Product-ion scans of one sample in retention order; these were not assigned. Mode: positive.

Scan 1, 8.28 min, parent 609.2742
223.126	3
309.201	2
309.243	2
318.385	2
325.060	2
336.929	2
421.233	2
424.275	2
475.248	4
476.211	2
477.226	6
478.235	4
485.230	3
486.202	4
487.213	4
494.279	2
504.210	3
506.546	2
512.552	3
515.247	4
531.236	7
532.244	3
535.226	3
537.786	3
549.244	3
550.259	5
551.259	4
559.238	5
573.679	2
577.235	3
581.264	3
590.847	3
591.263	9
592.261	5
606.481	3
609.271	100

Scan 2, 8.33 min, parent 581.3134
226.949	3
253.075	2
256.168	2
303.096	2
309.229	2
336.290	2
353.191	2
358.145	2
372.413	2
421.239	7
434.249	2
435.252	2
436.258	2
444.868	2
458.194	2
458.364	2
476.258	2
479.247	6
493.258	3
494.257	2
503.910	2
508.281	8
509.283	5
522.288	3
529.331	2
536.291	2
552.272	3
560.870	2
561.466	2
562.729	2
566.288	2
578.317	4
578.466	2
579.211	2
579.356	4
581.311	100

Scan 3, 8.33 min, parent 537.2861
125.004	5
140.048	5
183.069	5
187.863	7
226.956	7
263.896	5
301.173	5
319.380	5
339.289	5
356.197	5
411.358	5
430.272	5
433.239	6
435.243	5
446.242	5
447.272	5
448.262	5
455.153	5
461.270	7
462.275	8
463.237	6
463.271	6
464.238	5
482.182	5
486.861	5
490.239	5
491.242	8
492.252	7
493.248	5
505.256	12
506.257	10
514.234	5
526.195	5
535.314	8
535.366	7
537.286	100

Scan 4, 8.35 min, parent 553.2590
105.068	9
133.099	10
153.068	8
175.113	11
220.955	9
243.122	10
262.166	10
288.935	12
297.955	10
300.268	10
321.071	10
321.100	13
343.116	9
366.201	9
387.754	9
413.731	9
417.818	8
419.176	12
420.185	10
467.192	9
486.896	9
506.321	8
511.169	8
538.806	16
541.702	10
551.174	9
551.265	10
551.357	28
551.401	9
551.447	5
553.255	100

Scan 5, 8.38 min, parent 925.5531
158.967	7
203.916	8
281.914	11
292.209	8
329.861	9
338.147	10
397.189	10
399.155	8
453.948	8
471.293	8
475.220	8
498.928	11
527.246	8
545.949	8
553.265	11
566.882	9
593.719	8
634.837	8
636.398	7
657.404	10
657.971	7
677.980	12
678.968	10
763.584	8
764.513	7
789.999	14
809.120	10
894.683	9
898.467	8
907.378	8
920.966	8
922.012	73
923.015	15
923.208	9
924.026	9
925.544	100

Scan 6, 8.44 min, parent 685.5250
209.061	5
226.949	6
227.148	8
259.915	6
319.266	5
350.891	5
356.238	9
365.159	6
377.191	5
412.235	5
447.344	6
448.212	6
476.244	5
498.661	6
504.205	7
506.263	5
506.684	7
507.276	7
533.213	6
537.246	7
551.301	7
553.251	5
554.234	6
582.550	6
583.237	5
601.269	6
610.267	5
611.292	5
613.349	7
656.257	6
667.501	6
676.607	7
682.490	12
683.434	48
683.570	5
685.521	100

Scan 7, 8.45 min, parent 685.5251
158.967	4
294.161	3
305.182	3
309.901	4
338.256	3
403.661	4
407.203	4
431.905	3
435.241	4
451.285	4
461.202	3
462.430	4
465.701	5
475.697	3
476.227	5
505.847	4
509.463	3
511.453	3
517.579	4
520.445	4
522.727	4
530.349	4
551.848	4
553.228	4
563.225	3
570.517	4
580.136	4
582.641	4
583.255	5
599.153	4
627.273	3
656.496	5
682.495	6
683.347	3
683.429	14
685.522	100

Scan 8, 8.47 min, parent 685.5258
183.029	4
184.896	2
226.944	3
262.924	3
294.148	3
334.923	3
347.258	3
354.250	3
354.282	2
366.262	2
436.242	3
479.049	2
485.343	2
497.293	3
507.259	2
508.278	3
509.457	3
526.830	3
527.259	3
540.161	3
551.422	3
557.275	2
588.464	2
597.151	2
598.190	3
641.690	3
642.977	2
666.488	2
670.837	2
682.270	3
682.493	9
683.251	4
683.335	4
683.439	16
683.499	5
685.522	100

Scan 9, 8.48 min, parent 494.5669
171.060	7
184.064	10
185.045	7
191.179	9
194.096	6
218.921	9
220.931	12
226.949	5
242.282	9
247.208	6
251.088	6
288.922	7
301.201	7
314.144	7
353.210	6
359.248	11
382.217	9
412.154	7
414.818	6
420.320	8
438.229	6
491.298	6
491.329	6
492.339	6
492.503	8
494.566	100

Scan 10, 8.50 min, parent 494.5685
109.096	3
140.053	4
147.032	4
179.118	3
199.091	4
223.108	4
226.954	16
242.285	4
250.898	4
255.096	3
255.150	3
264.138	3
288.920	7
324.812	4
334.664	4
340.118	3
355.105	4
356.911	3
359.159	4
359.265	3
385.230	3
406.786	4
418.660	3
420.306	4
439.958	3
461.694	4
466.199	3
471.193	4
472.196	4
479.690	3
480.179	7
481.658	3
482.838	4
491.302	3
492.298	7
494.565	100

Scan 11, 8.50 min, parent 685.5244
199.093	28
231.918	21
292.243	21
294.166	28
301.162	27
354.273	30
357.140	20
422.246	34
434.261	27
440.246	23
464.216	21
470.705	24
493.267	23
498.852	24
507.274	35
545.219	21
573.192	23
579.288	26
596.339	43
597.334	72
598.354	22
610.183	24
610.366	22
624.286	21
629.752	21
638.354	30
656.352	52
667.310	24
682.339	34
682.496	43
683.208	26
683.284	30
683.436	100
683.491	50
683.687	23
685.519	52

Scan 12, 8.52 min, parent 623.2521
140.051	7
173.115	6
221.991	7
226.045	6
226.953	6
228.094	5
272.136	5
304.980	7
317.146	6
356.167	7
447.251	5
464.224	6
465.207	6
465.954	6
474.230	6
476.222	5
491.202	12
502.219	8
503.209	15
519.240	9
523.190	6
536.245	16
537.240	13
547.484	7
579.210	5
605.232	8
605.291	6
617.713	6
619.422	6
619.753	5
619.864	8
620.326	7
620.425	10
621.367	6
621.438	6
623.248	100

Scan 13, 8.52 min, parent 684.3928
140.055	10
140.957	8
158.959	8
237.145	8
266.122	11
294.166	8
295.176	14
340.941	8
347.254	9
355.172	9
370.997	9
410.773	8
414.215	11
419.279	8
421.236	9
446.355	9
473.217	8
488.214	9
507.275	8
511.777	8
517.271	8
570.826	11
578.229	9
591.078	8
594.353	8
598.331	11
610.355	15
611.366	12
613.340	9
613.373	12
635.885	9
638.350	10
658.367	8
665.732	10
682.492	24
684.389	100

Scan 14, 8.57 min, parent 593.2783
121.068	4
129.995	4
140.054	5
173.115	5
177.113	5
185.999	4
233.071	4
245.137	4
265.158	4
283.108	4
297.131	4
304.873	4
417.207	4
425.903	5
427.214	4
433.245	4
435.215	5
446.212	5
447.196	4
461.226	10
471.352	4
492.255	6
505.206	6
523.249	4
526.280	6
533.251	10
534.259	12
536.240	4
546.306	5
558.727	4
563.356	4
580.816	4
590.424	5
591.382	4
591.472	4
593.274	100

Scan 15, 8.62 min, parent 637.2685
192.938	4
281.203	4
349.684	4
373.264	5
419.227	4
430.921	4
471.271	4
488.192	3
491.245	22
492.247	4
493.267	4
500.228	5
501.231	17
502.227	7
503.233	4
504.210	3
505.260	8
506.260	10
518.238	4
533.255	7
535.238	5
545.221	4
550.259	55
551.077	4
551.258	23
552.265	14
553.204	4
563.228	14
564.232	8
564.562	4
570.324	4
571.222	4
577.221	6
606.271	5
634.450	5
637.264	100

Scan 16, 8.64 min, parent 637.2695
226.952	1
362.923	1
434.327	1
446.240	1
477.227	1
490.232	1
491.241	14
492.246	6
493.250	1
501.231	3
502.223	2
503.200	1
505.254	2
506.261	2
518.225	1
519.236	1
521.215	1
522.223	2
532.246	1
533.256	2
535.233	5
536.243	1
542.114	1
549.242	1
550.256	34
551.260	13
552.261	3
563.229	4
564.229	2
565.235	1
565.287	1
566.277	1
635.259	1
635.449	1
635.488	1
637.266	100

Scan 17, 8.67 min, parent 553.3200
105.074	9
107.054	8
199.093	7
206.104	7
269.120	7
289.774	8
318.132	10
340.184	8
340.658	15
422.246	7
433.234	16
434.243	10
434.431	8
435.252	22
436.263	9
437.234	11
449.308	8
452.706	9
475.814	7
479.677	7
480.331	9
482.147	9
492.255	8
506.236	8
508.286	12
518.376	7
521.157	8
521.295	36
522.294	17
522.967	7
543.199	9
551.237	7
551.271	10
551.359	23
551.665	8
553.316	100

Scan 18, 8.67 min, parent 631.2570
129.073	7
157.080	6
250.145	6
286.110	6
287.100	7
288.935	6
296.052	6
318.182	8
322.096	7
336.260	6
362.938	8
380.308	6
430.907	7
498.914	6
511.253	8
517.226	6
519.234	6
523.227	6
527.250	10
528.265	6
534.274	6
537.222	34
538.230	11
551.239	6
555.244	10
557.232	6
587.268	14
588.273	7
591.615	7
594.344	6
606.845	6
613.234	8
614.241	9
628.415	7
628.520	11
631.252	100

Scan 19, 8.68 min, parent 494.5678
145.151	6
153.063	6
177.115	6
185.997	6
197.071	8
242.274	5
270.323	5
273.082	6
279.104	8
283.259	6
288.927	8
318.097	8
326.162	6
394.757	7
397.078	6
409.350	6
447.323	7
470.713	7
471.818	9
474.681	7
485.340	7
487.818	8
491.298	6
491.428	6
492.697	7
494.563	100

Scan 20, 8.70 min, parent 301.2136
115.059	6
149.049	6
151.141	4
153.127	6
190.066	5
216.208	5
227.088	4
235.130	4
239.238	5
257.121	6
257.250	8
258.118	5
258.253	12
259.256	4
262.124	7
276.239	4
301.213	100

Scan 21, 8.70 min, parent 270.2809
129.120	8
155.121	6
155.856	6
165.174	9
198.095	6
201.039	7
237.231	7
253.189	7
260.120	11
270.279	100

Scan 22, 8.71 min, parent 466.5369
109.103	7
152.104	6
155.064	6
189.164	6
231.113	7
293.796	7
295.196	5
317.104	8
327.940	7
339.304	7
340.285	6
373.223	6
379.098	6
383.182	6
392.349	6
401.321	6
423.222	5
442.194	8
446.675	7
449.801	6
451.212	5
460.809	6
463.279	14
464.186	6
464.319	5
464.683	6
466.534	100

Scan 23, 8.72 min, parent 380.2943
106.062	5
142.934	4
148.118	4
195.117	4
201.084	4
234.136	5
256.298	4
285.249	4
294.933	4
295.196	24
296.205	3
301.211	18
302.218	8
313.202	7
314.210	6
315.203	5
318.235	5
321.774	4
332.153	4
332.220	4
360.253	5
378.289	7
378.347	4
380.293	100

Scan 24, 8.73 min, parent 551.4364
80.064	37
146.078	37
167.173	46
186.089	40
223.068	46
276.229	48
285.034	43
286.016	39
296.187	39
367.906	43
376.201	40
379.184	43
394.215	48
403.193	42
406.220	56
420.237	47
421.251	47
434.244	55
435.252	57
443.153	40
452.846	38
462.271	45
463.211	100
464.205	54
478.227	63
493.718	48
498.234	44
502.254	38
507.273	95
508.270	54
515.240	42
522.913	41
524.250	45
529.272	41
535.222	38
549.287	67

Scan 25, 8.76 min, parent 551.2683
123.945	4
155.064	4
162.091	4
282.141	4
316.119	4
355.063	4
366.224	4
372.113	5
399.819	4
424.656	6
433.198	6
435.252	6
436.262	6
452.236	7
456.717	4
461.225	4
463.210	14
476.222	6
478.235	8
479.768	4
504.242	4
507.265	7
508.289	4
514.658	4
518.317	6
520.259	6
521.255	5
522.232	5
522.279	4
534.276	5
544.875	5
548.794	4
549.250	15
549.286	21
549.397	6
551.266	100

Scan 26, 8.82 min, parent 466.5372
140.055	7
183.039	8
183.139	8
212.029	6
240.266	7
253.090	6
267.946	6
283.085	7
283.175	7
340.300	5
430.288	8
463.286	8
463.341	8
463.784	6
464.072	8
464.306	11
466.533	100

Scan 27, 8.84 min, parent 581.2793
107.060	4
148.076	4
223.083	4
223.131	4
277.168	4
289.134	4
344.267	5
404.204	4
425.155	5
433.726	5
435.219	5
444.808	4
448.219	6
449.231	9
450.235	6
472.924	5
476.221	14
477.228	7
489.219	6
492.555	5
504.244	4
515.231	4
521.254	7
522.261	8
523.255	7
531.237	10
535.230	6
535.291	4
549.248	51
550.252	34
551.254	6
553.271	6
554.289	5
579.230	16
579.346	9
581.273	100

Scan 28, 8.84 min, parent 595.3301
103.066	5
105.072	5
134.102	4
193.137	4
231.812	5
267.858	4
305.168	5
347.157	5
419.674	4
420.220	5
421.232	14
422.245	6
433.238	9
435.250	9
475.218	6
476.256	7
489.385	5
493.260	10
494.256	9
507.269	10
508.278	29
509.217	5
512.659	4
521.290	13
523.294	7
525.289	8
540.266	5
545.260	5
566.286	5
567.296	22
568.300	9
569.298	8
586.383	5
593.182	5
593.482	5
595.326	100

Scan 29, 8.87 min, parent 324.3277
132.078	9
175.082	10
183.146	9
201.103	10
207.100	9
209.103	11
210.121	11
217.125	10
223.109	11
227.091	15
228.082	13
229.086	9
230.112	9
236.092	20
237.078	9
239.114	10
243.106	10
244.119	14
250.095	9
251.117	100
252.118	11
254.249	11
256.111	9
258.131	9
259.112	11
260.121	26
264.107	10
265.093	11
273.115	11
274.116	9
274.137	18
289.117	10
296.130	11
310.150	10
324.324	36

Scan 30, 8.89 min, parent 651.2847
137.097	9
157.086	8
226.961	10
255.118	8
304.171	10
397.780	11
407.199	8
447.253	9
450.532	8
466.238	9
474.232	8
490.235	8
491.245	28
492.246	11
501.230	17
505.267	9
507.720	9
508.698	8
512.930	9
516.344	11
518.229	9
520.251	14
521.280	8
535.201	9
535.236	20
545.219	12
550.256	100
551.261	29
552.256	17
555.866	8
563.234	10
564.237	9
620.383	8
623.256	17
649.455	12
651.284	85

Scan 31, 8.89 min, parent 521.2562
139.094	6
140.052	6
162.944	6
220.943	6
235.127	6
243.104	5
253.129	5
257.099	5
309.278	5
368.143	5
392.195	6
418.233	8
419.223	8
422.268	5
433.232	8
434.240	18
435.252	6
445.238	5
447.217	8
448.217	13
463.249	5
477.239	5
478.240	5
485.292	6
492.251	5
493.258	23
494.169	5
494.259	7
503.276	8
504.259	8
512.169	5
518.399	6
518.757	7
519.210	5
519.374	7
521.255	100

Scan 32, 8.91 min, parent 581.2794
177.126	3
327.252	3
397.157	3
407.224	4
435.214	9
449.233	9
450.233	8
461.215	3
463.207	6
465.239	3
467.429	3
476.218	17
477.221	12
477.249	6
478.233	5
478.267	5
479.246	5
480.247	5
493.222	4
493.262	5
503.241	5
521.121	3
521.249	6
522.255	4
525.241	4
535.235	4
537.288	8
538.281	7
543.872	3
549.252	22
550.254	37
551.256	7
553.278	7
554.288	3
579.433	4
581.276	100

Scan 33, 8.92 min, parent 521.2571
134.091	5
177.113	7
184.883	6
196.066	8
213.135	6
226.951	7
320.857	5
340.100	7
348.319	6
354.160	5
357.689	5
387.162	6
397.252	6
409.737	7
419.186	5
420.242	5
432.186	5
433.242	8
434.248	9
435.245	9
445.236	5
447.248	6
449.234	5
458.255	5
459.259	7
461.234	9
475.297	6
492.228	6
493.257	20
494.256	15
503.238	10
518.383	9
519.287	5
519.396	6
519.664	11
521.255	100

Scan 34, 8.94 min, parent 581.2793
420.234	3
421.237	3
435.217	4
435.257	3
436.222	4
443.325	3
447.656	2
449.232	3
450.235	5
462.205	3
463.200	3
463.267	3
476.222	9
477.232	11
478.224	5
479.246	4
492.246	4
493.230	4
493.249	3
494.259	4
495.278	3
503.254	3
504.244	4
521.227	3
521.259	10
522.256	6
535.235	3
537.282	5
538.284	4
549.249	29
550.257	17
551.250	6
552.270	7
553.273	6
563.268	3
581.276	100

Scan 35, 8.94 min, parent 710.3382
133.104	67
140.060	79
184.096	80
212.122	56
214.144	79
218.165	64
218.918	68
226.952	55
274.172	59
288.935	83
291.175	67
292.229	70
305.120	58
340.272	53
347.098	70
353.805	61
363.753	58
378.285	58
390.852	58
446.759	58
501.233	58
507.217	53
508.190	73
543.246	70
544.253	65
561.365	55
573.125	56
573.330	73
625.230	59
645.270	56
646.347	68
664.880	56
705.015	55
705.417	71
707.474	100
708.597	62

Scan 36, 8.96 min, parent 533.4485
103.056	9
104.061	11
105.074	11
120.080	9
130.072	11
140.077	10
143.072	10
162.119	9
163.124	10
220.228	10
221.082	9
235.032	12
235.087	9
254.064	11
265.172	11
372.360	27
384.360	12
387.652	9
398.277	10
404.681	10
424.873	9
434.234	12
436.265	9
446.259	11
447.218	15
448.136	13
463.288	9
497.334	9
509.673	9
524.767	12
525.287	10
530.349	10
530.386	14
531.257	9
531.455	16
533.447	100

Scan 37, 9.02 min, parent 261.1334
142.103	11
145.972	9
167.034	7
173.105	9
174.109	8
175.043	8
179.137	9
183.125	9
187.043	9
192.131	10
193.053	8
201.131	9
204.138	8
204.764	9
208.141	8
211.063	8
213.129	8
221.082	7
222.107	8
224.057	7
225.080	7
225.128	9
231.122	8
236.097	8
238.129	8
243.093	7
250.092	7
253.120	7
258.134	7
259.136	6
261.132	100

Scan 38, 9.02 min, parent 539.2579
120.080	10
140.051	9
163.099	13
166.048	10
185.024	10
193.019	9
226.944	9
251.867	10
257.949	10
281.183	9
286.130	12
318.260	13
327.266	32
328.266	13
343.227	10
356.126	10
371.255	21
372.248	9
403.077	10
403.281	100
404.291	18
467.175	12
479.254	12
488.320	10
498.493	10
505.256	11
508.272	9
511.530	9
536.275	13
536.407	9
536.462	10
536.578	31
536.803	12
537.280	14
537.329	9
537.398	15

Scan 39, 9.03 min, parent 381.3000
109.103	24
144.076	9
185.097	8
186.902	6
197.094	7
215.048	7
239.235	9
251.239	7
252.834	8
252.869	6
266.200	7
305.214	7
305.280	48
306.285	12
307.283	11
317.086	8
318.729	10
331.259	17
332.253	6
335.863	8
346.320	8
349.189	6
349.275	28
350.275	17
353.771	9
356.690	11
361.362	8
365.341	7
378.270	7
379.212	8
379.291	7
379.413	6
381.299	100

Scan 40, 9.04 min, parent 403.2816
109.101	6
127.109	3
171.110	4
182.940	3
208.055	5
264.139	4
279.058	3
293.132	3
295.207	6
312.334	3
325.136	4
327.261	11
328.269	9
334.209	3
335.243	4
365.349	3
371.253	7
372.256	3
383.342	4
385.352	4
387.313	4
401.269	3
403.281	100

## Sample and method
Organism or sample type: Cyanobacteria
Mass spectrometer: maXis
Preparation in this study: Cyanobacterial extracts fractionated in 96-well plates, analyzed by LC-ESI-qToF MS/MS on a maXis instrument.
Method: LC-ESI-qToF MS/MS, maXis
Dataset: Cyanobacteria
